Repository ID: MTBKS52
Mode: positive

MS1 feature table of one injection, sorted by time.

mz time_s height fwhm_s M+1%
657.615 968 4.2e1 5 -
742.737 968 3.5e1 3 -
497.481 968 2.8e1 3 -
621.619 969 9.9e1 4 -
577.559 969 8.2e1 8 -
786.800 969 1.8e1 4 -
563.541 969 7.3e1 5 -
712.671 969 4.5e1 4 -
711.652 970 2.4e1 4 -
522.505 970 1.0e2 9 -
688.682 970 8.0e1 3 -
537.525 970 6.8e1 4 -
139.990 970 6.1e1 7 -
658.631 971 8.1e1 3 -
362.936 971 3.6e1 6 -
512.518 971 8.4e1 16 -
250.187 971 8.2e1 5 -
551.529 971 7.3e1 7 -
430.915 971 5.4e1 7 -
700.685 972 7.1e1 8 -
498.502 972 6.2e1 7 -
528.534 972 5.1e1 5 -
530.463 972 4.1e1 3 -
740.725 972 3.4e1 5 -
614.570 972 8.8e1 12 -
619.601 972 8.1e1 5 -
560.530 972 7.8e1 5 -
675.654 972 5.8e1 7 -
535.504 972 5.3e1 4 -
141.001 972 3.8e1 12 -
466.435 972 3.4e1 4 -
579.566 973 9.7e1 6 -
688.671 973 8.1e1 4 -
647.628 973 7.4e1 3 -
693.721 973 5.0e1 4 -
465.283 973 1.7e1 4 -
690.688 973 9.6e1 18 -
637.642 973 9.4e1 5 -
615.563 973 5.7e1 7 -
669.635 973 5.2e1 3 -
139.994 973 5.0e1 4 -
587.535 973 4.8e1 6 -
728.727 973 4.4e1 5 -
434.339 973 3.2e1 4 -
500.516 973 3.2e1 4 -
630.592 974 1.0e2 4 -
534.508 974 9.5e1 16 -
649.651 974 8.2e1 6 -
700.666 974 6.1e1 5 -
521.491 974 4.7e1 8 -
454.451 974 2.7e1 6 -
548.520 974 1.2e2 8 -
589.550 974 7.7e1 3 -
563.537 974 7.5e1 4 -
645.618 974 6.8e1 7 -
586.541 974 5.9e1 5 -
684.635 974 5.9e1 8 -
572.511 974 5.3e1 4 -
581.578 975 1.1e2 22 -
644.609 975 9.2e1 5 -
652.663 975 9.1e1 4 -
633.608 975 8.1e1 4 -
577.551 975 8.0e1 5 -
718.692 975 5.0e1 3 -
674.662 975 1.0e2 3 -
692.707 975 8.4e1 7 -
551.540 975 7.7e1 6 -
265.969 975 5.6e1 13 -
744.729 975 3.3e1 4 -
575.536 976 6.7e1 3 -
677.676 976 6.4e1 8 -
497.490 976 4.2e1 3 -
519.477 976 3.0e1 3 -
623.627 976 8.6e1 3 -
505.251 976 5.9e1 4 -
146.984 976 5.1e1 5 -
511.503 976 4.2e1 5 -
566.930 976 2.3e1 4 -
469.940 976 2.1e1 5 -
621.616 977 9.4e1 7 -
678.689 977 8.3e1 4 -
663.665 977 7.7e1 9 -
430.927 977 6.3e1 6 -
556.587 977 6.0e1 4 -
672.649 977 8.5e1 3 -
740.701 977 3.6e1 5 -
522.510 978 1.0e2 11 -
609.618 978 9.6e1 9 -
676.671 978 9.6e1 5 -
593.595 978 9.4e1 3 -
628.586 978 8.4e1 7 -
686.656 978 8.1e1 15 -
656.616 978 7.6e1 4 -
549.518 978 6.5e1 5 -
671.620 978 5.1e1 6 -
540.555 978 1.1e2 9 -
569.586 978 6.8e1 4 -
631.611 978 6.7e1 6 -
766.726 978 2.6e1 6 -
602.565 979 1.1e2 4 -
539.539 979 6.9e1 8 -
625.641 979 6.3e1 3 -
103.959 979 2.5e1 6 -
112.516 979 1.5e1 5 -
662.651 979 1.1e2 4 -
526.534 979 1.1e2 6 -
560.522 979 8.0e1 5 -
661.640 979 7.8e1 4 -
541.548 979 4.7e1 5 -
666.646 980 7.1e1 6 -
556.577 980 6.3e1 7 -
559.483 980 3.8e1 4 -
186.987 980 1.5e1 3 -
595.606 980 1.1e2 11 -
591.576 980 9.3e1 17 -
688.677 980 9.2e1 6 -
546.499 980 7.4e1 5 -
645.611 980 7.2e1 6 -
685.641 980 5.2e1 3 -
628.572 981 7.8e1 3 -
704.691 981 7.4e1 6 -
494.468 981 4.9e1 5 -
744.720 981 4.2e1 5 -
616.587 981 1.2e2 6 -
642.613 981 8.6e1 5 -
757.724 981 2.9e1 3 -
517.454 981 2.9e1 5 -
442.431 981 2.0e1 4 -
563.544 982 7.5e1 5 -
586.531 982 7.1e1 8 -
111.518 982 1.9e1 3 -
607.594 982 8.7e1 5 -
560.531 982 7.7e1 6 -
520.493 982 7.3e1 7 -
615.559 982 5.9e1 7 -
673.645 982 5.3e1 5 -
749.714 982 2.3e1 4 -
638.651 983 1.1e2 9 -
680.693 983 7.5e1 5 -
413.283 983 6.5e1 3 -
523.511 983 4.4e1 4 -
103.955 983 2.8e1 5 -
579.572 983 1.1e2 10 -
144.990 983 9.8e1 4 -
591.557 983 9.2e1 5 -
535.506 983 6.0e1 4 -
682.683 983 5.0e1 4 -
554.572 984 1.2e2 6 -
593.582 984 1.0e2 4 -
688.661 984 8.0e1 3 -
656.606 984 6.7e1 6 -
139.989 984 4.3e1 5 -
500.519 984 3.1e1 5 -
761.662 985 1.9e1 5 -
664.677 985 1.1e2 12 -
526.534 985 9.4e1 4 -
628.581 985 8.8e1 4 -
649.635 985 8.0e1 5 -
539.532 986 6.6e1 7 -
430.921 986 6.2e1 9 -
730.730 986 4.9e1 5 -
793.562 986 4.5e1 4 65
717.687 986 4.1e1 5 -
675.655 986 7.5e1 5 -
706.722 986 7.4e1 3 -
498.504 986 7.3e1 3 -
659.634 986 6.6e1 4 -
149.939 986 2.0e1 3 -
621.615 987 9.8e1 8 -
567.570 987 8.7e1 3 -
673.645 987 7.8e1 5 -
678.682 987 9.0e1 5 -
565.550 987 7.8e1 6 -
686.668 987 7.1e1 7 -
569.578 987 6.9e1 8 -
484.487 987 4.5e1 12 -
513.508 987 3.9e1 4 -
536.525 988 1.1e2 16 -
635.631 988 9.0e1 9 -
406.335 988 8.4e1 10 -
601.552 988 6.2e1 3 -
470.480 988 3.8e1 9 -
577.553 988 8.2e1 12 -
679.683 988 6.8e1 4 -
527.546 988 3.6e1 6 -
136.022 988 2.6e1 5 -
102.086 988 2.4e1 5 -
326.886 988 1.7e1 3 -
699.643 989 5.1e1 4 -
493.443 989 2.2e1 4 -
554.570 989 1.1e2 4 -
633.613 989 8.9e1 8 -
643.589 989 6.8e1 2 -
506.481 989 4.5e1 7 -
610.181 990 6.0e1 6 -
549.526 990 5.9e1 3 -
494.480 990 5.1e1 6 -
146.986 990 4.3e1 8 -
112.016 990 3.5e1 9 -
524.522 990 1.1e2 15 -
619.595 990 8.8e1 4 -
617.585 990 8.3e1 6 -
496.494 990 7.8e1 3 -
522.508 990 7.8e1 4 -
661.645 990 7.6e1 7 -
762.747 990 3.2e1 4 -
144.987 991 1.1e2 29 -
674.667 991 1.0e2 10 -
614.561 991 8.1e1 4 -
532.493 991 6.1e1 7 -
541.539 991 4.5e1 7 -
129.991 991 3.6e1 23 -
635.619 991 1.1e2 7 -
644.604 991 1.0e2 4 -
510.501 991 9.4e1 8 -
631.593 991 8.1e1 5 -
265.974 991 7.2e1 4 -
586.535 991 6.5e1 3 -
665.643 991 6.3e1 5 -
547.511 991 5.0e1 4 -
103.958 991 3.2e1 4 -
678.695 992 9.8e1 5 -
651.655 992 7.0e1 5 -
671.614 992 5.4e1 3 -
605.587 992 1.0e2 3 -
663.662 992 7.9e1 8 -
612.508 992 4.1e1 3 -
627.541 992 3.8e1 5 -
470.466 992 3.1e1 4 -
603.560 993 8.4e1 3 -
688.666 993 8.1e1 6 -
508.485 993 6.4e1 5 -
683.633 993 5.0e1 5 -
685.650 993 4.6e1 3 -
652.666 993 9.4e1 5 -
700.672 993 7.7e1 5 -
115.088 993 3.4e1 2 -
740.683 993 2.6e1 7 -
644.615 994 1.1e2 3 -
647.628 994 9.0e1 13 -
692.699 994 7.9e1 3 -
657.590 994 7.5e1 6 -
496.500 994 5.8e1 5 -
503.430 994 2.2e1 5 -
616.578 994 1.1e2 10 -
548.514 994 1.0e2 4 -
574.525 994 8.8e1 5 -
645.614 994 7.7e1 7 -
265.972 994 7.1e1 5 -
506.473 994 4.3e1 4 -
338.348 994 3.3e1 2 -
784.771 994 2.7e1 6 -
676.671 995 1.1e2 10 -
593.577 995 1.0e2 8 -
658.636 995 9.3e1 5 -
585.498 995 4.1e1 4 -
588.548 995 1.1e2 2 -
623.631 995 7.4e1 5 -
399.297 995 4.4e1 7 -
184.996 995 1.7e1 4 -
524.510 996 9.6e1 4 -
430.921 996 8.0e1 9 -
628.582 996 7.7e1 5 -
642.610 996 6.9e1 3 -
401.942 996 2.7e1 9 -
664.669 997 9.8e1 4 -
545.460 997 4.0e1 8 -
478.443 997 2.7e1 8 -
630.592 997 1.1e2 3 -
595.596 997 9.3e1 3 -
579.565 997 8.1e1 5 -
561.516 997 6.3e1 4 -
684.656 997 6.1e1 4 -
662.664 998 1.2e2 22 -
158.970 998 9.2e1 33 -
672.644 998 8.9e1 4 -
603.564 998 7.8e1 6 -
565.546 998 7.6e1 6 -
520.490 998 5.6e1 3 -
498.909 998 4.6e1 6 -
469.931 998 2.9e1 5 -
560.514 998 8.1e1 11 -
495.473 998 2.8e1 4 -
456.464 998 1.8e1 3 -
586.543 999 7.5e1 5 -
689.670 999 7.4e1 4 -
546.510 999 5.8e1 5 -
744.716 999 4.4e1 5 -
486.257 999 2.3e1 5 -
687.652 999 6.5e1 4 -
728.704 999 5.4e1 8 -
497.460 999 1.9e1 6 -
526.533 1000 9.3e1 15 -
696.644 1000 3.0e1 3 -
644.609 1000 8.8e1 4 -
605.581 1000 8.6e1 6 -
659.624 1000 7.5e1 3 -
727.679 1000 3.5e1 10 -
574.536 1001 1.0e2 5 -
661.630 1001 7.0e1 4 -
512.524 1001 6.8e1 7 -
553.558 1001 6.7e1 5 -
528.535 1001 4.9e1 5 -
537.911 1001 2.8e1 6 -
674.663 1001 9.6e1 7 -
522.508 1001 9.2e1 7 -
688.682 1002 8.4e1 4 -
631.602 1002 7.7e1 9 -
692.713 1002 7.2e1 4 -
556.581 1002 5.8e1 6 -
371.316 1002 5.4e1 3 -
545.487 1002 4.6e1 7 -
147.938 1002 2.4e1 7 -
628.587 1002 8.6e1 8 -
103.956 1002 2.9e1 6 -
607.593 1003 1.1e2 7 -
602.566 1003 1.1e2 8 -
591.570 1003 9.6e1 5 -
705.690 1003 4.9e1 7 -
748.729 1003 3.1e1 5 -
619.451 1003 2.3e1 4 -
567.565 1003 9.9e1 12 -
265.969 1003 8.5e1 7 -
675.648 1003 7.4e1 7 -
115.087 1003 6.8e1 6 -
761.705 1003 2.6e1 5 -
688.670 1004 9.8e1 3 -
406.338 1004 6.8e1 5 -
509.489 1004 3.4e1 3 -
469.925 1004 3.2e1 5 -
719.624 1004 2.3e1 3 -
510.505 1004 8.5e1 4 -
537.514 1004 6.5e1 5 -
783.691 1004 3.2e1 5 -
524.522 1005 1.0e2 4 -
664.672 1005 1.0e2 6 -
548.525 1005 9.7e1 6 -
362.936 1005 6.6e1 7 -
496.485 1005 5.6e1 6 -
558.510 1005 5.3e1 7 -
703.667 1005 5.1e1 3 -
146.985 1005 4.5e1 9 -
136.024 1005 2.6e1 3 -
685.435 1005 2.5e1 5 -
149.936 1005 1.9e1 5 -
186.149 1005 1.7e1 4 -
536.524 1005 1.1e2 8 -
579.566 1005 9.9e1 5 -
430.924 1005 9.7e1 11 -
144.986 1005 7.5e1 9 -
587.536 1005 7.3e1 9 -
695.658 1005 4.7e1 4 -
481.444 1005 2.8e1 5 -
624.630 1006 1.2e2 5 -
650.649 1006 1.2e2 7 -
658.627 1006 9.4e1 5 -
619.607 1006 9.2e1 4 -
701.654 1006 5.9e1 6 -
616.580 1006 1.1e2 7 -
603.568 1006 9.0e1 3 -
601.548 1006 6.7e1 6 -
506.479 1006 6.2e1 8 -
503.424 1006 2.9e1 3 -
693.556 1006 2.5e1 3 -
700.676 1007 6.6e1 7 -
584.601 1007 6.3e1 4 -
744.752 1007 3.7e1 4 -
724.654 1007 3.0e1 5 -
392.296 1007 2.3e1 4 -
609.617 1007 9.1e1 2 -
512.514 1007 7.3e1 7 -
625.646 1007 6.3e1 4 -
129.989 1007 4.2e1 9 -
672.643 1008 8.1e1 5 -
561.516 1008 7.5e1 10 -
702.694 1008 7.0e1 3 -
496.487 1008 6.3e1 10 -
414.280 1008 9.5e1 5 -
642.599 1008 7.7e1 15 -
551.527 1008 7.1e1 6 -
697.654 1008 5.1e1 7 -
529.435 1008 4.0e1 7 -
500.519 1008 3.9e1 3 -
406.339 1009 8.4e1 3 -
546.507 1009 7.5e1 5 -
545.477 1009 4.7e1 6 -
581.576 1009 8.6e1 8 -
537.169 1009 6.0e1 3 -
149.027 1009 2.3e1 7 -
644.616 1010 1.0e2 4 -
536.172 1010 8.4e1 6 -
510.508 1010 8.3e1 2 -
577.553 1010 8.0e1 4 -
443.341 1010 4.5e1 10 -
506.471 1010 4.2e1 4 -
158.969 1010 1.0e2 12 -
595.597 1010 9.3e1 12 -
507.453 1010 3.3e1 4 -
756.693 1010 2.9e1 4 -
554.566 1011 1.1e2 9 -
